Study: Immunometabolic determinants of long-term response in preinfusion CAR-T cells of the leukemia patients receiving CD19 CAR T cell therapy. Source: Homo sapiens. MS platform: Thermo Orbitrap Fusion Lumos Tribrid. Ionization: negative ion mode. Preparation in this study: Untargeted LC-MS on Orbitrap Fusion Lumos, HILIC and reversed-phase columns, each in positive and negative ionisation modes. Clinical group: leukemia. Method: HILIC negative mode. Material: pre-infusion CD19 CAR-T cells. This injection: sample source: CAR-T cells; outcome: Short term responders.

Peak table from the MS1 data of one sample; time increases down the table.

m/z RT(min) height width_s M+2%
220.9707 9.83 7.6e4 21 -
359.0147 9.83 5.6e4 12 -
410.9540 9.83 3.8e4 26 -
365.0315 9.83 2.7e4 27 -
340.9170 9.83 2.6e4 14 -
320.9718 9.84 1.4e5 13 26
91.0302 9.84 1.4e5 4 -
343.0372 9.84 1.3e5 12 31
258.9263 9.84 1.1e5 18 -
156.9984 9.84 3.9e4 42 -
204.0259 9.84 3.9e4 17 -
292.9828 9.84 2.8e4 15 -
292.9040 9.84 2.8e4 18 -
178.9602 9.85 3.0e5 21 -
283.0285 9.85 2.4e5 21 13
254.9484 9.85 2.0e5 21 23
276.9370 9.85 1.9e5 21 -
187.0100 9.85 7.8e4 17 -
184.0103 9.85 7.4e4 17 -
180.9577 9.85 5.3e4 15 -
280.9083 9.85 5.2e4 21 -
402.9750 9.85 5.2e4 15 -
262.9606 9.85 4.4e4 17 -
336.9502 9.85 4.0e4 19 -
278.9858 9.85 3.9e4 30 -
380.9095 9.85 3.7e4 15 -
314.9153 9.85 3.2e4 17 -
176.9810 9.85 3.2e4 10 -
278.9338 9.85 2.9e4 19 -
111.0200 9.85 3.0e5 14 -
124.1219 9.85 1.9e5 4 -
128.0354 9.85 1.6e5 4 -
379.0039 9.85 1.6e5 13 27
121.0295 9.85 1.6e5 3 -
231.9784 9.85 8.6e4 124 -
203.0289 9.85 6.8e4 18 -
358.9276 9.85 4.6e4 14 33
202.0488 9.85 4.6e4 11 -
159.0150 9.85 3.8e4 16 -
303.0223 9.85 2.6e4 17 -
260.9631 9.86 2.4e5 27 -
236.9922 9.88 9.8e4 18 -
179.9611 9.88 3.4e4 15 -
88.0040 9.89 2.0e5 5 -
115.0401 9.89 1.8e5 7 -
121.0295 9.89 1.5e5 3 -
202.0570 9.90 1.4e5 4 -
352.9218 9.90 3.0e4 28 -
202.0612 9.92 2.1e5 3 -
124.1219 9.92 1.7e5 3 -
128.0354 9.92 1.5e5 6 -
112.9993 9.93 2.6e5 5 -
261.9645 9.93 3.8e4 24 -
202.1089 9.94 2.8e4 9 -
85.0043 9.94 2.4e5 15 -
124.1219 9.94 1.9e5 17 -
342.9663 9.95 4.8e4 31 -
88.0040 9.96 2.1e5 3 -
121.0295 9.96 1.7e5 4 -
91.0302 9.96 1.4e5 5 -
202.0580 9.96 1.2e5 4 -
350.9327 9.96 3.6e4 28 -
175.0248 9.97 1.1e5 2 -
199.0106 9.97 5.5e4 14 -
202.0899 9.98 2.5e5 11 -
115.0401 9.98 1.9e5 6 -
202.0481 9.98 4.8e4 5 -
201.3522 9.98 3.1e4 27 -
202.0580 10.01 8.2e4 11 -
257.0280 10.01 2.6e4 10 -
91.0302 10.04 1.4e5 7 -
112.9993 10.05 2.4e5 7 -
88.0040 10.05 2.2e5 7 -
121.0295 10.06 1.5e5 6 -
202.0900 10.07 2.1e5 11 -
133.0143 10.08 1.6e5 9 -
175.0248 10.08 9.9e4 3 -
103.0037 10.08 8.1e4 3 -
118.0228 10.08 5.5e4 5 -
128.0354 10.09 1.6e5 10 -
109.0408 10.10 1.2e5 33 -
115.0401 10.11 1.7e5 5 -
85.0043 10.12 2.1e5 10 -
88.0040 10.13 2.0e5 5 -
91.0301 10.13 1.4e5 3 -
201.6856 10.14 5.4e4 5 -
112.9993 10.15 2.6e5 16 -
115.0401 10.15 1.8e5 8 -
96.9729 10.15 2.6e4 8 -
91.0302 10.20 1.5e5 4 -
336.8874 10.20 4.7e4 65 -
175.0248 10.21 6.5e4 6 -
351.9241 10.21 2.8e4 4 -
113.0214 10.22 3.2e4 33 -
88.0040 10.23 2.0e5 4 -
85.0044 10.24 2.3e5 8 -
106.0411 10.25 2.1e5 19 -
192.0233 10.25 3.8e4 63 -
83.0251 10.26 1.6e5 18 -
202.0579 10.26 6.2e4 6 -
202.0745 10.26 2.6e4 3 -
115.0401 10.28 1.6e5 2 -
121.0295 10.30 1.7e5 13 -
92.0254 10.30 9.2e4 73 -
201.6822 10.32 3.0e4 5 -
136.0516 10.33 3.1e4 23 -
96.9723 10.34 4.0e4 18 -
124.1220 10.36 1.7e5 35 -
111.0200 10.37 3.1e5 16 -
88.0040 10.37 2.2e5 9 -
112.9993 10.41 2.6e5 5 -
85.0043 10.41 2.5e5 5 -
83.0251 10.41 2.0e5 4 -
115.0401 10.42 1.9e5 19 -
87.0088 10.42 1.5e5 30 -
202.0899 10.42 1.5e5 10 -
201.6858 10.42 4.2e4 15 -
202.4749 10.42 3.5e4 11 -
202.0498 10.43 3.1e4 8 -
114.0197 10.43 1.3e5 49 -
98.0247 10.47 2.2e5 30 -
125.0357 10.50 6.0e4 107 -
111.0200 10.51 3.0e5 7 -
112.9993 10.51 2.5e5 7 -
202.0612 10.51 8.5e4 8 -
86.0248 10.51 4.5e4 106 -
202.0455 10.51 3.3e4 5 -
82.0298 10.52 4.8e4 41 -
148.0517 10.52 3.6e4 32 -
106.0411 10.53 3.0e5 26 -
98.0247 10.53 2.3e5 3 -
113.0357 10.53 5.2e4 52 -
107.0251 10.53 4.6e4 26 -
132.0568 10.53 2.8e4 42 -
118.0411 10.54 3.3e4 58 -
169.0618 10.54 3.1e4 105 -
83.0251 10.56 2.7e5 23 -
98.0247 10.56 2.4e5 9 -
109.0408 10.56 2.2e5 46 -
128.0354 10.56 1.6e5 16 -
134.0361 10.56 4.9e4 37 -
122.0360 10.56 4.6e4 29 -
124.0517 10.56 3.7e4 90 -
121.0408 10.56 2.9e4 29 -
107.0364 10.56 2.9e4 47 -
152.0466 10.56 2.8e4 46 -
130.0411 10.56 2.7e4 23 -
88.0040 10.57 2.1e5 12 -
202.0572 10.57 5.9e4 7 -
85.0043 10.58 2.7e5 32 -
114.0197 10.58 1.4e5 23 -
175.0248 10.58 6.0e4 7 -
202.0994 10.58 5.9e4 18 -
91.0302 10.61 1.8e5 32 -
110.0360 10.61 4.0e4 102 -
202.0897 10.62 1.5e5 6 -
202.0612 10.62 8.0e4 15 -
136.0516 10.62 3.9e4 22 -
96.9727 10.62 3.5e4 28 -
139.0513 10.63 3.9e4 100 -
88.0040 10.65 2.2e5 4 -
291.9887 10.67 7.8e4 40 -
201.6832 10.67 3.7e4 13 -
245.9437 10.67 2.6e4 38 -
95.0251 10.69 1.9e5 60 -
202.0581 10.72 7.3e4 5 -
128.0354 10.73 1.7e5 9 -
247.9562 10.74 5.7e4 63 -
202.4736 10.76 3.5e4 15 -
202.0549 10.76 3.0e4 3 -
112.9993 10.77 2.7e5 4 -
87.0088 10.79 1.6e5 28 -
91.0302 10.79 1.5e5 7 -
202.0899 10.80 1.3e5 4 -
248.8658 10.80 3.4e4 67 -
208.9209 10.81 6.8e4 97 -
242.9665 10.81 2.8e4 68 -
202.0523 10.81 2.7e4 9 -
330.8692 10.82 4.7e4 71 -
298.9315 10.82 3.2e4 68 -
88.0040 10.83 2.3e5 12 -
115.0401 10.83 1.9e5 12 -
308.8870 10.87 4.8e4 77 -
202.0547 10.88 5.1e4 5 -
240.9696 10.88 5.0e4 68 -
270.8477 10.88 3.3e4 42 -
260.9756 10.89 5.3e4 65 -
202.0455 10.89 3.5e4 5 -
194.0388 10.91 3.8e4 64 -
112.9993 10.91 2.7e5 8 -
87.0088 10.91 1.7e5 3 -
292.9134 10.91 1.2e5 96 -
202.0612 10.91 9.1e4 5 -
238.9019 10.91 4.4e4 7 -
201.6863 10.91 3.0e4 7 -
368.8247 10.91 2.9e4 64 -
96.9760 10.92 3.6e4 21 -
240.8707 10.92 3.4e4 65 -
112.9993 10.95 2.8e5 3 -
87.0088 10.97 1.7e5 2 -
85.0044 10.98 1.9e5 3 -
112.9993 10.99 2.8e5 3 -
201.6828 10.99 2.8e4 4 -
87.0088 11.00 1.8e5 4 -
202.0536 11.00 3.3e4 10 -
202.1056 11.00 2.8e4 19 -
202.0582 11.01 8.3e4 7 -
124.1220 11.03 1.9e5 102 -
85.0043 11.07 1.9e5 6 -
95.0251 11.07 1.9e5 15 -
122.0248 11.07 1.2e5 99 -
202.4726 11.09 3.1e4 7 -
87.0088 11.11 1.9e5 4 -
124.0404 11.12 1.5e5 81 -
124.0404 11.15 1.5e5 2 -
124.0405 11.20 1.6e5 4 -
202.4750 11.23 3.6e4 15 -
126.0310 11.23 3.1e4 119 -
83.0251 11.24 1.5e5 5 -
114.0197 11.25 1.6e5 20 -
202.0612 11.25 8.5e4 22 -
96.9757 11.27 2.6e4 3 -
83.0251 11.31 1.6e5 4 -
202.0580 11.31 6.2e4 15 -
174.9925 11.33 3.0e4 34 -
96.9760 11.33 2.6e4 5 -
85.0043 11.33 2.3e5 12 -
100.0040 11.33 1.6e5 230 -
201.6846 11.33 3.1e4 30 -
74.0247 11.35 4.8e4 223 -
122.0360 11.37 3.0e4 26 -
98.0247 11.38 2.3e5 45 -
91.0302 11.38 1.9e5 36 -
101.0245 11.39 2.1e5 111 -
118.0299 11.41 7.0e4 101 -
230.9801 11.42 1.1e5 95 -
188.9858 11.42 3.0e4 67 -
95.0251 11.42 2.3e5 9 -
124.0404 11.42 1.7e5 12 -
94.0298 11.42 1.1e5 130 -
151.0514 11.42 5.1e4 89 -
90.0278 11.42 3.2e4 65 -
134.0516 11.42 2.9e4 12 -
101.0357 11.42 2.7e4 108 -
114.0197 11.43 1.8e5 18 -
120.0568 11.43 4.4e4 111 -
83.0251 11.44 1.7e5 8 -
105.0194 11.44 3.3e4 170 -
136.0517 11.44 3.2e4 32 -
167.0462 11.44 2.6e4 106 -
99.0200 11.46 5.9e4 122 -
374.9922 11.46 4.0e4 28 -
85.0044 11.47 2.2e5 10 -
91.0302 11.47 1.8e5 14 -
254.9590 11.47 1.3e5 54 -
123.0219 11.47 6.4e4 58 -
127.0513 11.47 3.8e4 125 -
159.0776 11.47 3.1e4 68 -
95.0251 11.48 2.4e5 4 -
98.0248 11.48 2.1e5 11 -
106.0411 11.49 1.9e5 31 -
83.0251 11.49 1.7e5 7 -
202.0899 11.49 1.4e5 5 -
249.9781 11.49 3.3e4 34 -
144.0303 11.49 2.9e4 77 -
123.0564 11.50 4.6e4 123 -
215.9599 11.51 6.4e4 99 -
165.0669 11.51 2.8e4 120 -
157.0619 11.51 2.7e4 128 -
218.0064 11.52 8.6e4 42 -
115.0513 11.52 6.8e4 94 -
233.9784 11.52 1.1e5 98 -
72.0091 11.52 2.8e4 60 -
88.0040 11.53 2.9e5 48 -
87.0088 11.54 2.4e5 41 -
95.0251 11.54 2.2e5 48 -
87.0200 11.54 4.8e4 68 -
202.9871 11.54 3.5e4 36 -
115.0401 11.55 2.7e5 124 -
122.0248 11.55 1.5e5 66 -
218.9597 11.55 3.4e4 75 -
124.0405 11.56 1.8e5 27 -
135.0506 11.56 9.7e4 170 -
202.0546 11.56 5.2e4 3 -
236.9484 11.57 3.2e4 41 -
202.0297 11.57 3.1e4 6 -
314.9787 11.58 9.8e4 67 -
220.9959 11.58 3.1e4 35 -
202.0895 11.59 1.3e5 5 -
299.0062 11.59 9.7e4 39 -
390.9648 11.59 7.2e4 32 -
382.8825 11.59 3.2e4 33 -
368.8995 11.60 4.3e4 39 -
416.0224 11.60 2.8e4 64 -
147.0201 11.60 2.7e4 106 -
170.8333 11.61 1.0e5 52 -
276.9406 11.61 8.7e4 42 -
168.8363 11.61 6.4e4 60 -
172.8305 11.61 5.9e4 50 -
374.9164 11.61 4.3e4 62 -
286.8984 11.61 3.0e4 32 -
192.9588 11.62 2.9e4 41 -
208.9307 11.63 6.2e4 27 -
202.4732 11.63 3.1e4 24 -
273.9787 11.63 2.7e4 16 -
202.0994 11.66 5.6e4 8 -
244.8977 11.68 2.9e4 22 -
127.0013 11.70 7.2e4 130 -
186.8656 11.72 3.9e4 24 -
184.8867 11.72 3.1e4 27 -
282.9577 11.72 2.8e4 31 -
129.0558 11.73 2.0e5 120 -
96.9762 11.74 3.6e4 49 -
223.0200 11.77 3.3e4 95 -
202.0898 11.80 1.3e5 9 -
314.9056 11.80 3.4e4 22 -
112.9993 11.81 3.0e5 3 -
88.0041 11.82 2.3e5 15 -
162.8392 11.82 2.2e5 46 -
160.8421 11.82 2.2e5 49 -
87.0088 11.82 2.0e5 65 -
116.0255 11.82 1.9e5 211 -
91.0302 11.83 1.6e5 72 -
336.8875 11.83 6.0e4 26 -
201.6861 11.83 2.7e4 11 -
112.9993 11.89 2.9e5 8 -
156.9253 11.89 2.7e4 46 -
338.8988 11.90 3.0e4 26 -
164.8362 11.91 7.3e4 37 -
119.0171 11.93 1.7e5 18 -
334.8731 11.93 5.4e4 34 -
202.0546 11.97 3.8e4 5 -
198.9838 11.97 3.6e4 42 -
202.0892 11.98 1.2e5 9 -
113.0214 11.99 2.8e4 53 -
274.8872 12.00 3.0e4 30 -
256.8956 12.00 2.6e4 29 -
154.9284 12.02 8.2e4 48 -
202.4745 12.02 2.9e4 34 -
112.9993 12.03 2.7e5 47 -
243.0062 12.03 6.4e4 256 -
177.9033 12.03 2.6e4 43 -
202.0541 12.06 3.8e4 5 -
187.8612 12.09 8.5e4 63 -
189.8582 12.09 5.0e4 63 -
213.8797 12.10 4.6e4 49 -
106.0412 12.12 2.7e4 19 -
111.0201 12.14 2.6e5 3 -
210.9314 12.17 6.3e4 75 -
286.9120 12.17 2.7e4 32 -
202.0577 12.19 6.0e4 10 -
111.0201 12.19 2.8e5 4 -
202.0887 12.19 1.8e5 9 -
208.9344 12.22 1.4e5 83 -
181.9474 12.22 6.9e4 57 -
202.0899 12.23 1.6e5 8 -
111.0201 12.25 2.6e5 3 -
370.8688 12.26 3.8e4 22 -
202.0644 12.29 1.3e5 15 -
202.0604 12.29 6.1e4 6 -
111.0201 12.34 2.5e5 11 -
88.0041 12.38 2.0e5 28 -
202.0900 12.43 1.8e5 4 -
112.9881 12.43 4.2e4 3 -
202.0564 12.47 4.5e4 6 -
202.0613 12.49 5.1e4 4 -
202.0519 12.49 2.7e4 7 -
202.0644 12.50 1.5e5 5 -
111.0201 12.53 2.4e5 19 -
202.0899 12.56 1.8e5 8 -
434.8614 12.57 4.2e4 89 -
201.6855 12.58 3.0e4 2 -
202.0643 12.59 1.5e5 8 -
314.8735 12.62 2.9e4 87 -
202.0513 12.66 3.7e4 7 -
201.6833 12.67 3.1e4 11 -
202.0887 12.68 1.8e5 7 -
106.0412 12.69 2.9e4 5 -
125.9001 12.79 2.7e4 14 -
202.4755 12.89 3.1e4 8 -
106.0412 12.90 4.8e4 4 -
119.9471 12.91 1.6e5 48 -
112.9992 12.92 2.1e5 11 -
125.9001 12.93 2.8e4 7 -
201.6837 12.94 3.7e4 15 -
202.0503 12.96 3.3e4 9 -
202.0644 12.97 1.6e5 22 -
169.8341 13.02 3.0e4 60 -
167.8367 13.02 2.6e4 71 -
91.0302 13.03 1.2e5 15 -
202.0897 13.05 2.0e5 10 -
112.9992 13.06 2.3e5 25 -
112.9894 13.08 6.5e4 7 -
202.4736 13.08 3.9e4 4 -
116.9344 13.11 3.0e4 19 -
202.0644 13.14 1.6e5 12 -
202.0561 13.15 4.1e4 8 -
201.6860 13.22 3.1e4 8 -
202.0580 13.27 4.8e4 4 -
202.0612 13.28 9.2e4 11 -
